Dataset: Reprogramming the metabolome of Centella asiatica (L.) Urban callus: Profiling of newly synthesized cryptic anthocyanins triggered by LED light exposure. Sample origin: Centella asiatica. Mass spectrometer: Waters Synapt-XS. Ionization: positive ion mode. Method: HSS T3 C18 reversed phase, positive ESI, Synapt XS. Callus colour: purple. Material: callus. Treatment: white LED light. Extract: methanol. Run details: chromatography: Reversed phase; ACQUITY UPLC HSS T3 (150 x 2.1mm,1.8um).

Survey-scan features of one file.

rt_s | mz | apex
503 | 325.170 | 2.6e2
503 | 171.161 | 2.4e2
503 | 490.233 | 2.2e2
503 | 475.226 | 2.2e2
503 | 177.071 | 6.1e2
503 | 465.144 | 5.7e2
503 | 465.216 | 2.4e2
503 | 389.176 | 2.1e2
504 | 247.189 | 2.6e2
504 | 157.136 | 2.0e2
504 | 461.190 | 3.4e2
504 | 354.172 | 2.3e2
505 | 224.149 | 4.0e2
505 | 440.256 | 3.9e2
505 | 508.175 | 5.2e2
505 | 387.162 | 2.3e2
505 | 325.176 | 2.0e2
506 | 324.138 | 4.5e2
506 | 209.111 | 2.2e2
506 | 496.276 | 2.2e2
506 | 171.113 | 2.9e2
506 | 244.155 | 2.3e2
506 | 284.187 | 5.2e2
507 | 181.146 | 2.9e2
507 | 451.155 | 2.4e2
507 | 210.151 | 2.4e2
507 | 404.218 | 3.2e2
507 | 395.174 | 2.0e2
507 | 483.192 | 2.4e2
508 | 415.153 | 2.2e2
508 | 309.233 | 3.5e2
508 | 404.213 | 2.8e2
508 | 571.355 | 2.3e2
508 | 714.462 | 2.5e2
508 | 714.441 | 3.0e2
508 | 194.137 | 2.1e2
508 | 401.171 | 2.0e2
509 | 171.164 | 2.8e2
509 | 459.224 | 2.4e2
509 | 357.724 | 3.0e2
509 | 280.126 | 2.9e2
509 | 451.167 | 2.1e2
509 | 171.115 | 2.7e2
509 | 354.317 | 2.3e2
510 | 279.191 | 2.0e2
510 | 227.160 | 4.8e2
510 | 181.150 | 4.4e2
510 | 247.189 | 3.4e2
510 | 398.203 | 4.4e2
510 | 403.157 | 6.8e2
511 | 312.183 | 3.1e2
511 | 448.222 | 4.0e2
511 | 453.174 | 3.9e2
512 | 393.185 | 1.9e2
512 | 461.192 | 3.1e2
512 | 440.241 | 2.6e2
512 | 512.332 | 2.0e2
512 | 393.198 | 2.0e2
512 | 318.119 | 4.8e2
512 | 431.193 | 2.4e2
512 | 398.232 | 2.0e2
513 | 411.165 | 6.7e2
513 | 403.196 | 2.9e2
513 | 363.197 | 2.4e2
513 | 318.114 | 2.9e2
513 | 518.177 | 2.1e2
513 | 398.193 | 2.4e2
514 | 354.312 | 2.5e2
514 | 398.202 | 2.1e2
514 | 310.155 | 3.5e2
514 | 191.011 | 2.1e2
514 | 480.220 | 4.1e2
514 | 480.202 | 3.5e2
514 | 404.194 | 2.4e2
514 | 364.299 | 2.1e2
514 | 301.103 | 5.6e2
514 | 280.121 | 2.4e2
514 | 171.114 | 2.0e2
515 | 485.155 | 3.6e2
515 | 422.278 | 2.2e2
515 | 409.147 | 2.1e2
515 | 636.200 | 2.0e2
515 | 301.097 | 7.2e2
515 | 308.121 | 4.1e2
515 | 194.137 | 2.4e2
515 | 231.192 | 2.0e2
515 | 387.152 | 2.0e2
516 | 183.128 | 6.5e2
516 | 431.190 | 2.0e2
516 | 431.183 | 2.0e2
516 | 249.085 | 5.8e2
516 | 430.176 | 3.5e2
516 | 479.153 | 3.4e2
516 | 361.124 | 3.2e2
517 | 305.151 | 5.6e2
517 | 249.082 | 5.2e2
517 | 301.166 | 4.3e2
517 | 290.113 | 4.2e2
517 | 435.131 | 3.9e2
517 | 497.159 | 3.6e2
517 | 309.234 | 3.4e2
517 | 222.089 | 3.0e2
517 | 330.232 | 2.3e2
517 | 371.259 | 2.5e2
517 | 461.219 | 2.3e2
517 | 457.171 | 2.0e2
517 | 346.148 | 5.1e2
517 | 371.266 | 3.1e2
517 | 210.153 | 3.1e2
517 | 430.168 | 2.2e2
517 | 393.245 | 3.4e2
517 | 494.192 | 2.8e2
517 | 395.126 | 2.6e2
517 | 456.223 | 2.0e2
518 | 461.174 | 4.0e2
518 | 506.210 | 3.1e2
518 | 232.074 | 2.1e2
518 | 181.150 | 3.0e2
518 | 334.204 | 3.0e2
518 | 153.141 | 2.6e2
518 | 360.243 | 2.1e2
518 | 475.204 | 3.8e2
518 | 322.206 | 3.1e2
518 | 398.239 | 2.2e2
518 | 334.209 | 2.2e2
518 | 403.191 | 2.1e2
519 | 308.119 | 4.8e2
519 | 461.214 | 2.3e2
519 | 215.138 | 3.7e2
519 | 187.141 | 2.8e2
519 | 346.153 | 2.6e2
519 | 480.213 | 4.5e2
519 | 326.231 | 2.9e2
519 | 461.188 | 2.0e2
520 | 443.185 | 4.2e2
520 | 443.199 | 4.0e2
520 | 759.296 | 2.7e2
520 | 244.137 | 2.3e2
520 | 326.240 | 2.5e2
520 | 438.237 | 2.5e2
520 | 467.153 | 2.4e2
520 | 447.230 | 2.8e2
520 | 354.322 | 2.1e2
520 | 445.209 | 5.8e2
521 | 386.207 | 4.4e2
521 | 405.212 | 4.3e2
521 | 466.238 | 2.8e2
521 | 466.229 | 3.2e2
521 | 439.249 | 3.1e2
521 | 187.144 | 2.3e2
521 | 280.122 | 2.4e2
522 | 404.191 | 2.0e2
522 | 334.208 | 3.7e2
522 | 428.247 | 3.6e2
522 | 224.148 | 3.1e2
522 | 396.222 | 5.0e2
522 | 439.256 | 3.1e2
522 | 401.178 | 4.0e2
523 | 224.152 | 3.3e2
523 | 309.234 | 2.3e2
523 | 158.976 | 2.2e2
523 | 188.145 | 4.6e2
523 | 506.216 | 3.0e2
524 | 170.134 | 4.1e2
524 | 354.315 | 2.4e2
524 | 280.127 | 2.2e2
524 | 403.196 | 6.4e2
525 | 426.244 | 4.0e2
525 | 381.213 | 5.9e2
525 | 425.240 | 3.4e2
525 | 448.222 | 2.0e2
525 | 279.194 | 5.1e2
525 | 484.237 | 2.8e2
525 | 447.236 | 1.9e2
526 | 171.163 | 2.9e2
526 | 227.158 | 6.4e2
526 | 390.236 | 5.5e2
526 | 200.007 | 4.3e2
526 | 354.320 | 2.2e2
526 | 529.257 | 2.5e2
526 | 209.146 | 4.7e2
526 | 480.206 | 2.5e2
526 | 289.074 | 2.2e2
527 | 480.217 | 2.1e2
527 | 280.123 | 2.4e2
527 | 354.317 | 2.3e2
528 | 457.221 | 7.1e2
528 | 437.242 | 6.8e2
528 | 426.180 | 4.6e2
528 | 419.226 | 2.5e2
528 | 194.136 | 2.1e2
528 | 419.234 | 2.1e2
528 | 171.160 | 3.4e2
528 | 224.149 | 3.7e2
528 | 301.165 | 3.2e2
529 | 447.223 | 3.2e2
529 | 425.239 | 3.1e2
529 | 327.244 | 2.1e2
529 | 309.233 | 5.0e2
529 | 467.229 | 3.0e2
530 | 163.091 | 2.8e2
530 | 187.143 | 2.1e2
530 | 302.196 | 3.9e2
530 | 302.200 | 4.5e2
530 | 301.168 | 2.0e2
531 | 194.138 | 2.3e2
531 | 338.238 | 4.3e2
531 | 387.156 | 3.1e2
531 | 387.163 | 3.6e2
531 | 399.157 | 2.6e2
531 | 360.227 | 4.7e2
531 | 425.240 | 2.4e2
531 | 399.162 | 2.4e2
532 | 209.147 | 4.3e2
532 | 252.195 | 2.6e2
532 | 353.194 | 2.7e2
532 | 299.139 | 2.8e2
532 | 445.210 | 2.1e2
533 | 499.170 | 3.7e2
533 | 499.158 | 3.9e2
533 | 943.388 | 2.7e2
533 | 522.264 | 2.2e2
533 | 943.416 | 2.0e2
533 | 443.192 | 5.8e2
533 | 439.257 | 2.8e2
533 | 231.074 | 2.1e2
534 | 443.196 | 5.6e2
534 | 485.198 | 2.7e2
534 | 445.201 | 2.8e2
534 | 447.221 | 2.8e2
534 | 377.154 | 3.6e2
534 | 414.184 | 3.1e2
534 | 377.165 | 2.6e2
535 | 395.169 | 6.8e2
535 | 369.134 | 5.3e2
535 | 181.104 | 4.9e2
535 | 194.134 | 2.6e2
535 | 388.156 | 2.1e2
536 | 566.249 | 2.0e2
536 | 722.204 | 4.5e2
536 | 437.274 | 2.8e2
536 | 191.013 | 2.2e2
536 | 415.296 | 2.3e2
536 | 354.317 | 2.5e2
537 | 432.320 | 4.4e2
537 | 475.185 | 2.6e2
537 | 177.071 | 5.1e2
537 | 195.084 | 4.9e2
537 | 439.256 | 2.4e2
537 | 465.145 | 4.8e2
537 | 455.161 | 6.9e2
537 | 437.148 | 4.7e2
537 | 460.183 | 3.0e2
537 | 417.211 | 2.7e2
537 | 327.246 | 3.2e2
537 | 460.195 | 2.0e2
538 | 410.239 | 6.5e2
538 | 477.148 | 2.0e2
538 | 415.186 | 4.7e2
538 | 385.249 | 2.3e2
538 | 573.249 | 2.2e2
538 | 443.187 | 2.2e2
538 | 309.233 | 5.8e2
538 | 467.136 | 2.2e2
538 | 325.168 | 2.0e2
538 | 326.236 | 2.6e2
539 | 443.199 | 3.1e2
539 | 360.224 | 4.8e2
539 | 171.165 | 2.7e2
539 | 445.208 | 2.1e2
539 | 405.183 | 2.0e2
539 | 639.356 | 2.3e2
540 | 295.125 | 2.7e2
540 | 426.244 | 3.6e2
540 | 411.189 | 2.3e2
540 | 475.204 | 3.3e2
540 | 411.174 | 2.3e2
540 | 280.120 | 3.1e2
540 | 252.194 | 2.6e2
540 | 258.139 | 2.2e2
541 | 194.135 | 2.0e2
541 | 179.084 | 3.0e2
541 | 448.217 | 2.0e2
542 | 200.007 | 2.9e2
542 | 391.199 | 2.1e2
542 | 247.187 | 3.3e2
542 | 469.785 | 2.2e2
542 | 432.203 | 3.5e2
543 | 411.165 | 5.2e2
543 | 410.239 | 2.5e2
543 | 470.211 | 3.7e2
543 | 470.202 | 3.4e2
543 | 409.209 | 3.3e2
543 | 415.197 | 2.8e2
543 | 354.321 | 2.3e2
543 | 393.153 | 2.4e2
543 | 389.179 | 2.0e2
544 | 722.194 | 3.1e2
544 | 722.209 | 3.6e2
544 | 309.105 | 3.0e2
544 | 331.164 | 2.6e2
545 | 475.227 | 6.4e2
545 | 224.145 | 2.5e2
545 | 459.225 | 2.5e2
546 | 328.250 | 4.4e2
546 | 354.313 | 2.4e2
546 | 276.155 | 2.1e2
546 | 187.143 | 2.3e2
546 | 443.189 | 2.3e2
546 | 193.104 | 4.4e2
546 | 479.130 | 3.6e2
547 | 194.137 | 2.0e2
547 | 567.330 | 5.5e2
547 | 290.114 | 4.2e2
547 | 309.233 | 2.5e2
547 | 387.156 | 2.1e2
547 | 374.160 | 4.2e2
547 | 231.071 | 4.2e2
547 | 249.085 | 2.6e2
547 | 415.190 | 2.5e2
547 | 369.186 | 2.4e2
547 | 533.234 | 2.1e2
548 | 211.157 | 2.0e2
548 | 372.228 | 4.0e2
548 | 389.178 | 2.9e2
548 | 381.248 | 2.1e2
548 | 352.189 | 2.0e2
549 | 389.173 | 2.6e2
549 | 224.149 | 3.2e2
549 | 209.146 | 2.4e2
549 | 445.210 | 4.9e2
549 | 445.203 | 5.2e2
550 | 325.138 | 6.9e2
551 | 325.134 | 5.3e2
551 | 280.123 | 2.8e2
551 | 243.135 | 5.3e2
551 | 354.312 | 2.4e2
552 | 417.178 | 2.0e2
552 | 476.353 | 4.1e2
552 | 381.213 | 2.1e2
552 | 231.068 | 2.5e2
553 | 459.326 | 2.2e2
553 | 290.112 | 2.6e2
553 | 171.163 | 3.9e2
553 | 389.163 | 2.3e2
553 | 200.007 | 3.3e2
553 | 528.274 | 2.8e2
553 | 493.232 | 5.2e2
553 | 533.232 | 4.9e2
553 | 472.185 | 2.6e2
554 | 462.181 | 3.5e2
554 | 459.223 | 6.8e2
554 | 195.085 | 2.7e2
554 | 191.011 | 2.0e2
554 | 437.246 | 3.5e2
554 | 475.203 | 2.8e2
554 | 177.070 | 2.1e2
555 | 464.238 | 2.8e2
555 | 354.318 | 2.6e2
555 | 455.239 | 2.0e2
555 | 301.100 | 2.0e2
555 | 224.147 | 4.0e2
555 | 280.120 | 3.3e2
555 | 295.124 | 3.2e2
555 | 369.185 | 2.1e2
556 | 650.228 | 2.0e2
556 | 427.195 | 3.1e2
556 | 445.211 | 3.6e2
556 | 343.183 | 2.7e2
556 | 343.176 | 2.4e2
557 | 231.072 | 3.8e2
557 | 457.216 | 2.1e2
557 | 377.214 | 6.1e2
557 | 231.070 | 4.2e2
557 | 395.227 | 3.7e2
557 | 412.255 | 6.6e2
557 | 280.116 | 2.2e2
557 | 408.274 | 2.2e2
558 | 328.265 | 2.1e2
558 | 326.197 | 5.0e2
558 | 328.254 | 2.5e2
558 | 326.201 | 5.0e2
558 | 234.136 | 2.5e2
558 | 459.221 | 2.6e2
558 | 485.133 | 2.3e2
559 | 325.136 | 5.1e2
559 | 437.148 | 2.9e2
559 | 440.238 | 2.6e2
559 | 475.223 | 2.7e2
559 | 453.241 | 2.4e2
559 | 453.232 | 2.4e2
559 | 453.257 | 2.2e2
560 | 343.145 | 2.0e2
560 | 461.205 | 2.1e2
560 | 471.157 | 2.1e2
560 | 445.207 | 3.8e2
561 | 596.379 | 2.1e2
561 | 187.142 | 6.0e2
561 | 289.183 | 5.2e2
561 | 551.156 | 2.3e2
